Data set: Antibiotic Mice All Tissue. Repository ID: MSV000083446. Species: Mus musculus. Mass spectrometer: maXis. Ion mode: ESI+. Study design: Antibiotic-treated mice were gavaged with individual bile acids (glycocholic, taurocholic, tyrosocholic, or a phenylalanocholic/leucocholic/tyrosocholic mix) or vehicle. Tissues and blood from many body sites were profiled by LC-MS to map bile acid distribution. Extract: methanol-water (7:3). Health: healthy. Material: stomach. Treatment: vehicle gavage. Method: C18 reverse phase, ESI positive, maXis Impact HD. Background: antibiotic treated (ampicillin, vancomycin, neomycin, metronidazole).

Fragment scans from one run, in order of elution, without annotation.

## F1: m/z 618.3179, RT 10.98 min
333.0692 100
521.2284 53
335.0671 44
523.2315 29
315.0611 21
522.2299 20
334.0721 16
524.2255 10
317.0579 8
316.0661 5
540.0178 5
336.0706 4
558.4842 3
287.1058 3

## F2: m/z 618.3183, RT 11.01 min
333.0704 100
521.2302 55
335.0691 41
523.2318 24
315.0611 18
334.0733 17
522.2323 16
317.0601 8
524.2297 6
336.0732 5
577.2914 3
558.4938 3
540.0152 3
316.0629 3

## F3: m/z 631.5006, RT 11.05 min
474.3181 100
530.3813 66
586.4451 36
475.3193 32
531.3807 28
418.2589 18
587.4500 14
362.1968 8
531.3311 8
476.3190 6
532.3951 5
530.3063 5
418.2178 5
588.4360 5

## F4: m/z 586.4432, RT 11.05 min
474.3148 100
418.2508 62
530.3730 42
475.3145 42
419.2557 22
531.3779 11
363.1954 10
342.2205 8
362.1765 8
474.2298 6
221.1226 5
282.1646 5
295.1655 4
166.0640 4

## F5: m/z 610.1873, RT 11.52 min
355.0714 100
239.0964 90
356.0691 56
299.0595 47
285.0183 47
419.0032 31
287.0076 24
300.0591 23
240.0985 21
344.9856 19
301.0608 19
286.0109 18
266.9955 17
221.0830 16

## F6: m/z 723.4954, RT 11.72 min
685.4368 100
686.4404 26
551.3358 20
639.5009 18
608.3980 13
640.5053 12
663.4606 11
607.3948 9
495.2599 8
552.3354 6
386.2525 4
685.2769 4
278.0742 3
587.4740 3

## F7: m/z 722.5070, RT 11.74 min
685.4427 100
551.3284 42
607.3987 28
663.4592 24
639.5035 21
552.3335 14
495.2637 12
608.3976 12
686.4491 8
664.4565 8
685.3592 7
496.2551 6
640.4854 5
497.2828 4

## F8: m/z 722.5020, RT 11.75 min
685.4402 100
551.3319 52
495.2735 36
663.4575 35
607.3931 32
552.3349 21
608.4006 18
496.2706 17
664.4633 13
686.4470 11
639.4966 7
439.2083 5
497.2852 5
640.5107 4

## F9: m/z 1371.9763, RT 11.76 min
708.5161 100
709.5216 52
663.4576 21
710.5186 10
664.4661 7
665.4724 3
708.3588 2

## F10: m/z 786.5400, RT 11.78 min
124.0885 100
663.4617 21
551.3365 20
607.3942 17
122.0967 13
608.4047 12
125.0876 10
495.2717 10
664.4653 8
552.3372 7
496.2726 5
123.0940 5
665.4768 3
128.1033 2

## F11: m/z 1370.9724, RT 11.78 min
708.5144 100
709.5181 47
663.4585 26
710.5232 11
664.4577 8
711.5175 2

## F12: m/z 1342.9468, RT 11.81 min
663.4554 100
685.4484 66
664.4569 45
686.4444 11
685.3701 9
663.3827 7
666.4718 7
665.4576 6
680.4900 6
680.4442 5

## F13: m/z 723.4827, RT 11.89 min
685.4366 100
686.4432 28
639.5121 11
551.3356 10
640.5110 6
552.3259 5
663.4571 4
665.4954 4
495.2726 3
311.2658 3
80.9489 2
132.9870 2

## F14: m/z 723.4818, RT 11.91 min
685.4352 100
686.4437 33
607.3936 15
639.4956 15
495.2604 9
552.3311 8
551.3373 7
640.5029 7
641.4989 7
164.9225 7
665.5203 6
664.4730 6
663.4760 5
666.5083 5

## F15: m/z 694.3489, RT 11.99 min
653.3217 100
655.3223 59
654.3244 45
560.5156 19
656.3292 17
655.2566 7
561.5049 5
657.3276 5
639.4888 5
244.0979 4
656.3882 4
135.1142 3
95.0844 3

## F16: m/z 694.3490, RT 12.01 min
653.3219 100
655.3292 51
654.3261 47
656.3261 13
560.5007 12
654.2605 6
561.4976 4
637.3069 4
655.2499 4
426.2651 2

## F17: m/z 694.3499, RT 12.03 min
653.3248 100
655.3221 60
654.3274 44
560.5078 13
656.3263 9
655.2651 5
653.2171 4
561.5106 3
657.3130 3
